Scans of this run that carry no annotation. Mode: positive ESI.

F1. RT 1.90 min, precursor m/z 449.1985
152.047:3 213.075:4 227.028:3 244.003:3 245.104:3 261.135:4 277.080:4 280.023:3 288.112:3 291.117:4 306.112:5 313.144:3 363.129:3 364.109:4 438.850:5 441.238:5 441.686:5 449.199:100

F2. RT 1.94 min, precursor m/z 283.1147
105.033:8 116.051:5 116.069:5 119.083:4 136.037:4 167.094:4 168.138:5 181.047:8 181.099:9 211.138:7 223.097:7 232.028:5 234.866:4 237.155:7 249.158:5 268.008:5 281.143:4 283.112:100

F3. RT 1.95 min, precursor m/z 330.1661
86.097:6 105.034:5 106.048:15 120.081:4 149.059:100 185.164:4 197.127:26 213.162:7 225.124:15 312.157:6

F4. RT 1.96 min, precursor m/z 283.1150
105.020:5 105.033:4 156.181:4 161.106:4 201.007:4 204.099:4 207.055:4 222.060:4 229.052:5 235.101:4 236.040:5 238.091:6 250.079:4 265.101:4 265.148:4 281.101:6 281.181:5 283.114:100

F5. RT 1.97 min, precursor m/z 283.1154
85.030:3 96.913:4 100.989:3 136.092:5 137.080:3 147.117:5 151.034:3 178.054:3 193.091:5 193.147:5 195.106:3 221.116:5 233.076:4 239.073:4 260.043:5 265.165:5 281.128:4 283.116:100

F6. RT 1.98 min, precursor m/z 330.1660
86.096:14 106.049:20 120.081:5 149.059:100 158.121:5 197.128:9 198.130:5 213.155:4 225.124:9 237.145:4 249.105:11 313.154:5

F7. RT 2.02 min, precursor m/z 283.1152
82.038:9 125.017:10 135.092:9 136.069:8 150.073:10 167.068:11 170.040:10 179.070:9 182.073:10 221.121:9 235.078:10 235.112:9 242.080:9 246.085:10 254.045:9 260.107:8 281.128:18 283.115:100

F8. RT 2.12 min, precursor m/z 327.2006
89.060:100 91.038:9 113.059:12 133.085:58 135.076:13 177.110:44 185.098:13 195.085:10 209.123:13 213.173:10 221.140:10 250.108:12 257.074:11 307.160:13 307.202:15 311.170:11 325.151:19 325.193:12

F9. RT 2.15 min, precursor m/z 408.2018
86.099:10 121.065:8 123.044:11 131.047:8 147.040:16 161.063:8 163.072:23 165.055:34 181.087:10 189.095:8 207.103:12 270.083:9 278.161:20 317.136:28 318.144:15 329.140:11 386.692:8 408.206:100

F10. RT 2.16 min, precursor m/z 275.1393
85.053:4 95.088:4 116.103:4 120.080:9 133.089:4 136.060:6 145.104:5 152.036:4 162.098:4 176.091:6 220.028:6 230.177:5 232.032:5 257.135:5 261.118:4 266.036:17 266.074:5 275.139:100

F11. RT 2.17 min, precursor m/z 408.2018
123.044:9 137.062:14 147.045:12 161.062:11 163.077:28 174.056:10 181.087:12 189.091:11 207.102:11 214.043:25 215.050:47 266.026:9 278.160:10 317.087:10 317.143:47 390.120:9 391.198:23 408.202:100

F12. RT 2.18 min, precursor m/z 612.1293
184.005:5 192.067:6 202.017:9 204.032:6 220.029:11 222.041:8 230.013:12 238.042:8 240.058:6 248.023:26 266.034:57 284.048:5 337.105:6 421.071:100 422.074:23 423.075:7 439.081:39 440.085:7

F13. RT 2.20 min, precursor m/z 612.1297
184.008:6 192.067:4 202.018:10 204.034:5 220.027:11 230.014:9 238.038:5 240.056:6 248.025:26 266.034:55 267.038:7 284.043:11 337.107:23 338.110:8 421.072:100 422.073:18 439.079:40 440.087:10

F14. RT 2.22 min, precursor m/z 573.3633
233.153:11 251.167:12 269.175:100 270.178:15

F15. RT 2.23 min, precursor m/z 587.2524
269.175:22 270.178:5 283.157:4 301.074:100 302.076:17 303.067:6 309.166:4

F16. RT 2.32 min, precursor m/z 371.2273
84.079:11 87.043:11 87.105:10 89.061:91 121.030:10 133.085:78 134.089:15 177.113:35 221.136:15 222.146:16 228.966:12 282.080:11 289.188:10 327.198:16 353.212:17 369.191:28 369.668:12 371.226:100

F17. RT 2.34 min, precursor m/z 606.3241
120.079:16 129.069:15 155.071:13 229.133:16 233.165:51 261.107:22 267.157:21 281.138:16 291.123:18 318.182:31 325.076:13 336.114:14 337.104:33 365.133:58 370.207:14 389.220:15 604.259:14 606.325:100

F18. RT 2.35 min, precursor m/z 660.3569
116.071:6 143.119:5 159.079:5 171.077:7 228.098:18 246.108:12 331.200:6 359.189:5 360.191:5 396.190:5 414.199:5 446.221:5 509.277:4 527.286:17 528.287:6 545.295:59 546.291:17 660.358:100

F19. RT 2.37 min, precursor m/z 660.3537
116.075:19 171.075:17 225.124:13 228.099:21 240.134:15 246.108:17 297.116:14 331.185:29 396.193:13 414.190:26 428.202:13 446.222:28 449.202:29 517.307:15 527.286:18 545.289:100 546.293:21 660.363:65

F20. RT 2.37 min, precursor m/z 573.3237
181.049:22 191.090:18 226.154:15 261.111:31 272.159:17 326.144:13 337.107:52 338.108:13 341.181:27 359.189:23 365.136:62 366.128:21 412.250:14 440.248:40 446.229:16 458.263:100 459.263:33 573.331:64

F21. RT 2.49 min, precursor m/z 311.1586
124.088:6 129.050:8 130.091:6 133.078:7 141.066:16 149.061:18 155.097:8 169.086:8 231.053:8 267.129:6 267.883:6 276.144:7 293.145:12 294.150:10 305.147:6 309.115:14 309.165:14 311.159:100

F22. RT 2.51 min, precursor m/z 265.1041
84.047:12 86.097:10 105.036:31 115.056:9 116.073:10 122.075:14 123.068:11 129.074:11 195.049:11 204.057:10 204.140:13 207.101:66 208.105:18 214.017:10 214.125:11 238.034:9 245.256:10 265.107:100

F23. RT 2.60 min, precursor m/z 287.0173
92.050:8 108.044:23 132.066:7 156.012:100 156.082:7 158.006:10 169.088:8 189.128:9 207.137:15 221.097:7 249.151:16 251.132:7 251.155:8 267.161:24 268.171:12 269.183:9 285.022:10 287.017:30

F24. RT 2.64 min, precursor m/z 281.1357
79.053:11 86.097:23 99.078:10 123.039:18 124.085:15 155.066:10 165.059:12 168.069:13 179.070:11 191.076:10 199.070:12 203.108:11 225.048:10 236.140:25 236.754:10 238.109:12 264.162:13 281.138:100

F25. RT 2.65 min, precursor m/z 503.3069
89.059:100 90.065:13 130.066:9 132.079:9 133.087:73 134.092:10 177.114:49 183.107:10 186.124:8 197.133:13 221.139:27 257.092:9 258.114:11 266.142:9 371.231:11 386.099:9 468.200:8 503.310:94

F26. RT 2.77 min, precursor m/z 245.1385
83.087:16 86.097:100 97.102:14 109.103:8 111.118:7 125.099:28 153.098:8 159.048:12 163.075:12 169.126:6 171.101:7 189.114:50 191.109:7 202.005:9 211.128:10 227.132:18 228.136:9 245.136:75

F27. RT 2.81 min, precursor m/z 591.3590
89.060:37 131.069:12 133.084:78 133.117:10 173.085:13 177.112:31 221.138:9 246.189:13 265.162:9 267.154:13 280.134:10 302.141:11 309.189:18 337.098:35 353.204:15 365.140:29 401.195:10 591.363:100

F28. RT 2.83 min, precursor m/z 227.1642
93.069:10 99.043:12 99.080:13 109.101:49 121.102:9 123.080:39 123.119:10 125.098:9 127.112:80 149.133:18 151.111:35 167.139:11 169.123:10 173.133:11 191.141:21 192.143:9 209.154:100 227.166:60

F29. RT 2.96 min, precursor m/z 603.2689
155.071:4 181.050:6 227.060:14 245.069:38 263.080:45 337.106:5 365.136:6 415.164:100 416.165:19

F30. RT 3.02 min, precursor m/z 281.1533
107.049:100 108.051:6 120.082:23 121.063:7 133.064:51 145.068:7 147.080:53 158.996:7 173.101:5 177.009:16 185.047:5 187.113:29 188.117:12 225.040:6 236.126:5 268.097:38 279.166:5 281.152:36

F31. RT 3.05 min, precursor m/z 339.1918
136.076:4 164.071:12 182.081:25 337.105:100

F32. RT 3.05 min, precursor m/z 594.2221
146.061:99 147.064:22 161.100:37 165.090:62 179.035:52 190.050:100 207.105:26 208.059:70 225.114:41 267.164:16 283.154:64 284.152:21 337.103:56 338.112:17 365.134:31 367.210:16 509.141:19 591.331:17

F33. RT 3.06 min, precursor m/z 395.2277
89.060:56 124.081:27 133.085:100 144.079:43 155.102:28 164.071:18 166.088:57 177.111:46 178.079:17 183.115:18 210.118:30 228.184:31 262.160:33 263.156:20 271.121:31 359.204:19 384.230:25 393.203:46

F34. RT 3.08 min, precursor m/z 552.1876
166.089:15 193.096:15 222.071:10 271.095:12 293.135:10 337.100:48 338.109:19 339.099:10 348.090:32 366.094:13 408.111:45 409.114:25 410.123:12 471.157:12 473.169:29 533.183:12 533.261:10 552.192:100

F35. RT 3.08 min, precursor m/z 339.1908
136.076:5 164.072:8 182.082:13 337.105:100

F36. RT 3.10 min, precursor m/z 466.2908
95.058:3 110.071:19 156.077:45 169.099:3 205.131:3 209.120:2 225.114:3 255.216:2 277.178:3 296.057:3 301.149:3 318.098:2 419.675:2 449.267:2 451.105:3 463.243:2 464.251:3 466.292:100

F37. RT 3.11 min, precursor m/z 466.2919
95.063:2 106.955:2 110.071:18 119.085:3 143.103:2 149.061:3 153.071:2 156.077:43 245.139:2 261.113:2 273.068:2 287.202:3 361.191:2 420.276:2 447.261:2 449.200:3 464.276:2 466.291:100

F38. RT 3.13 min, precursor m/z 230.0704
77.038:3 105.033:61 106.037:6 145.018:4 149.059:27 150.063:27 151.066:3 160.992:7 163.028:6 179.001:14 181.037:6 197.012:27 207.055:6 212.100:4 215.023:34 225.064:8 230.071:100

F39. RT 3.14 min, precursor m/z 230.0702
77.038:3 105.034:61 106.037:8 145.018:3 149.060:20 150.063:24 160.989:6 163.029:6 179.002:14 181.036:3 197.011:20 198.012:3 207.055:6 212.102:4 215.023:31 225.066:5 230.070:100

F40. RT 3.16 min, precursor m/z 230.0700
77.039:4 95.051:3 105.033:53 106.036:7 149.058:23 150.062:41 151.066:4 160.990:6 163.028:6 165.125:5 179.002:14 197.011:26 198.017:5 207.058:3 212.098:4 215.026:29 225.069:4 230.069:100

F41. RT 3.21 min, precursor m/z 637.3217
269.129:6 270.134:4 271.144:8 285.157:8 343.165:56 344.173:100 345.176:24 469.257:13 470.262:6 512.239:9 513.246:5 637.322:85

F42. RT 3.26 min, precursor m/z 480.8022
89.061:98 133.085:100 144.079:24 155.101:23 177.111:87 199.127:24 210.118:25 221.138:37 233.079:23 243.088:34 243.153:40 244.098:42 251.032:35 378.152:73 379.163:36 462.216:22 478.214:33 479.233:39

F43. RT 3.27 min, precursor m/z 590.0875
181.048:8 229.048:34 248.020:8 266.036:7 275.039:100 276.046:11 284.046:19 303.133:7 305.154:12 365.059:10 365.138:22 371.053:59 380.057:81 381.059:11 476.064:36 476.564:24 477.068:13 485.073:9

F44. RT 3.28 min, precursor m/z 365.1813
116.069:29 151.048:29 158.074:11 165.104:21 166.104:14 193.098:59 222.122:43 229.046:21 250.116:28 251.122:10 253.157:13 259.040:26 271.056:11 283.170:11 293.134:17 355.653:11 363.216:15 365.183:100

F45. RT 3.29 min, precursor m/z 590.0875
185.062:8 229.051:25 257.030:11 266.035:23 275.038:79 284.043:9 303.024:7 305.150:14 321.031:8 362.058:8 365.138:13 366.146:7 371.051:67 380.054:100 381.059:13 476.068:50 476.566:39 485.074:11

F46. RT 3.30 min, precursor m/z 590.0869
229.049:28 266.037:24 275.039:100 276.041:7 277.102:42 284.052:12 319.165:13 337.102:7 365.135:15 371.053:64 380.052:79 381.055:16 476.066:42 476.573:30 477.069:8 485.068:10 569.305:7 587.305:9

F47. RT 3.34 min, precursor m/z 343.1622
105.033:23 157.134:4 163.077:100 164.077:10 181.052:4 287.167:4 341.252:6 343.165:88

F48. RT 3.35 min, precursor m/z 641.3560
136.077:16 141.055:12 149.064:10 168.102:23 178.089:18 181.051:7 196.097:7 229.051:10 293.190:13 296.155:7 303.167:36 304.172:14 319.167:16 321.182:100 322.184:30 323.149:20 325.126:8 641.350:9

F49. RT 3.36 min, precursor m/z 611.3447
211.124:19 265.145:10 267.153:8 285.160:8 295.158:9 301.153:7 337.099:17 343.162:22 344.171:55 383.161:7 468.250:86 469.255:30 593.281:10 593.329:45 594.335:41 595.339:8 609.312:13 611.348:100

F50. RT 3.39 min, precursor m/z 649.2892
305.149:4 337.104:100 338.111:13 477.188:6 617.266:7 649.283:13

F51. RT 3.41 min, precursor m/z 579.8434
89.061:31 133.085:100 141.091:19 177.113:26 210.112:18 241.061:21 243.150:33 263.173:27 267.155:35 337.106:19 365.139:19 461.270:30 569.864:29 571.335:67 571.838:53 577.341:67 578.307:19 579.837:86

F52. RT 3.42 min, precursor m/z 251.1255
95.081:5 107.082:6 113.063:4 118.053:4 137.006:6 139.126:6 153.095:5 155.056:4 159.113:4 177.026:6 177.086:8 181.079:4 199.054:5 201.097:5 205.167:8 223.138:6 233.151:9 251.126:100

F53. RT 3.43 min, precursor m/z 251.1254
75.024:7 109.071:9 113.099:7 121.101:9 132.089:7 134.055:8 136.120:7 151.065:7 156.986:7 179.072:6 192.107:6 198.936:6 201.022:9 206.194:8 211.064:6 221.046:7 243.033:9 251.126:100

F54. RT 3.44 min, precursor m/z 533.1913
151.070:13 267.156:13 331.083:19 332.089:13 333.065:12 348.085:62 349.093:19 408.111:28 473.171:98 474.168:16 515.185:26 515.275:13 516.192:16 517.191:13 530.247:17 530.314:21 531.245:15 533.192:100

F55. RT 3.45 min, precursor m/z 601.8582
89.060:46 133.088:74 161.057:32 177.112:91 221.138:35 261.111:32 276.167:32 282.094:39 285.169:37 289.111:57 311.156:31 337.103:39 365.132:47 590.873:52 593.349:80 599.372:45 600.301:36 601.856:100

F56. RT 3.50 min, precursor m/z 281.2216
107.049:13 121.035:8 125.057:7 152.136:11 168.060:10 193.067:15 197.049:8 211.077:30 219.143:7 226.051:7 237.139:7 261.123:7 263.142:7 263.214:35 264.215:18 265.106:7 265.140:7 281.224:100

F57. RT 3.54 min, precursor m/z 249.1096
98.067:5 99.042:4 134.028:4 134.109:5 141.093:7 148.090:6 156.036:4 173.082:6 174.051:4 188.144:4 191.086:5 194.968:6 204.067:7 210.097:6 211.068:6 215.027:6 227.101:5 249.112:100

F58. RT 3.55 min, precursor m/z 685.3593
172.063:5 303.145:18 304.157:8 317.165:6 337.100:11 363.171:23 375.174:7 429.241:13 430.328:8 435.191:62 436.202:49 437.200:6 488.255:20 560.281:8 561.283:10 562.282:8 683.344:35 685.360:100

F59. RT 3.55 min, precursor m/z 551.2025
137.063:9 151.110:10 187.070:10 237.085:9 296.057:45 307.057:8 337.105:74 338.108:61 355.061:12 379.685:10 392.107:12 410.109:10 426.118:26 427.125:19 489.159:10 549.161:9 549.292:12 551.202:100

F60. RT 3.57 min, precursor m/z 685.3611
179.072:9 270.115:12 303.149:14 305.171:10 317.166:9 363.171:21 375.174:13 435.193:55 436.199:41 437.209:42 560.287:15 561.284:18 562.292:22 563.294:18 682.369:12 683.345:37 683.398:11 685.362:100

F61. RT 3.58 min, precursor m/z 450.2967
110.071:5 128.070:16 156.077:4 161.133:5 404.292:8 430.333:100 431.334:29 432.336:7 448.341:8 450.295:40

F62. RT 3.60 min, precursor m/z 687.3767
168.101:7 181.051:16 270.113:13 291.155:5 305.165:6 363.178:6 364.171:5 377.187:6 395.191:5 436.196:8 437.207:56 438.208:15 451.093:5 488.242:7 562.295:53 563.289:15 685.356:28 687.376:100

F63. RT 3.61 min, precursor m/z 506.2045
117.056:5 140.040:4 184.085:6 195.121:6 251.193:4 255.089:19 269.195:5 273.093:7 299.125:5 370.120:4 371.136:17 372.139:10 373.156:5 393.295:6 487.340:5 503.229:6 504.320:5 506.205:100

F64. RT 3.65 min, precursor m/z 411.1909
126.094:7 153.090:5 200.103:12 217.131:7 242.115:11 244.120:7 245.131:35 246.128:5 258.131:8 286.123:5 287.138:33 288.139:12 305.149:100 306.161:10 391.240:8 409.185:15 409.236:12 411.190:6

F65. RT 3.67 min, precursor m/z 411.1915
107.050:5 201.099:5 217.130:5 243.111:5 244.122:7 245.129:23 246.133:10 258.137:6 263.082:5 286.129:4 287.140:42 305.097:4 305.151:100 306.152:11 409.183:15 409.246:5 409.269:6 411.194:5

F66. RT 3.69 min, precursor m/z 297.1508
121.100:10 125.061:8 127.110:12 177.099:8 189.070:9 199.075:31 211.078:19 216.134:8 218.070:10 219.083:20 220.082:10 223.075:15 225.101:9 237.089:35 238.099:11 279.143:50 295.227:15 297.147:100

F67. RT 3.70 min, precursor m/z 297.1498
105.032:14 121.030:16 183.138:14 209.117:17 211.073:37 219.073:22 219.101:19 232.086:15 233.096:14 235.179:14 237.090:32 238.093:17 261.184:15 279.239:15 295.119:15 295.187:53 295.239:18 297.146:100

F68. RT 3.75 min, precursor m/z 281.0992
119.092:7 132.083:5 137.063:5 137.100:7 166.123:7 183.090:7 194.047:5 194.149:5 195.029:6 195.060:14 207.065:9 215.154:6 231.115:6 237.121:5 245.142:5 251.121:7 273.059:5 281.101:100

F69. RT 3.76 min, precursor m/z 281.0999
101.058:8 105.033:5 108.087:4 110.068:6 115.074:4 121.102:9 137.099:5 173.119:5 187.032:6 195.060:12 211.073:5 258.893:4 263.135:5 263.207:7 270.107:4 274.058:6 279.029:4 281.099:100

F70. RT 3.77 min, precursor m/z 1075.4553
155.069:6 183.127:5 185.135:4 328.080:23 329.088:8 330.094:9 341.111:4 367.161:8 385.175:5 495.181:8 640.190:7 658.192:15 659.195:11 825.283:17 950.370:28 951.378:17 952.404:5 1075.460:100

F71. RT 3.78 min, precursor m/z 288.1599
93.067:19 98.059:26 109.101:17 123.046:24 124.048:12 124.130:12 150.091:16 161.046:11 169.150:12 177.138:13 181.095:14 185.150:21 221.117:12 246.117:12 272.169:17 273.163:18 286.134:12 288.161:100

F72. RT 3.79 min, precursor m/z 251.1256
79.052:7 105.034:8 111.080:10 120.081:18 127.091:8 133.099:7 134.048:11 145.050:8 155.103:7 168.070:8 204.136:7 215.025:9 233.153:8 235.161:9 239.136:7 241.163:7 243.058:9 251.127:100

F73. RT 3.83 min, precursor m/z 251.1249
107.050:6 120.083:3 134.046:6 182.049:58 184.048:4 194.051:10 251.123:100

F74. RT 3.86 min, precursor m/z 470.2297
123.047:6 137.061:5 147.095:4 159.118:4 214.143:5 219.141:5 233.078:15 234.079:6 259.147:6 261.111:42 262.114:10 273.158:13 295.206:5 301.155:100 302.163:15 417.803:4 468.265:13 470.230:24

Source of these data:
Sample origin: Homo sapiens
Mass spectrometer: maXis
Material: feces
Dataset: Danone fermentation study
MassIVE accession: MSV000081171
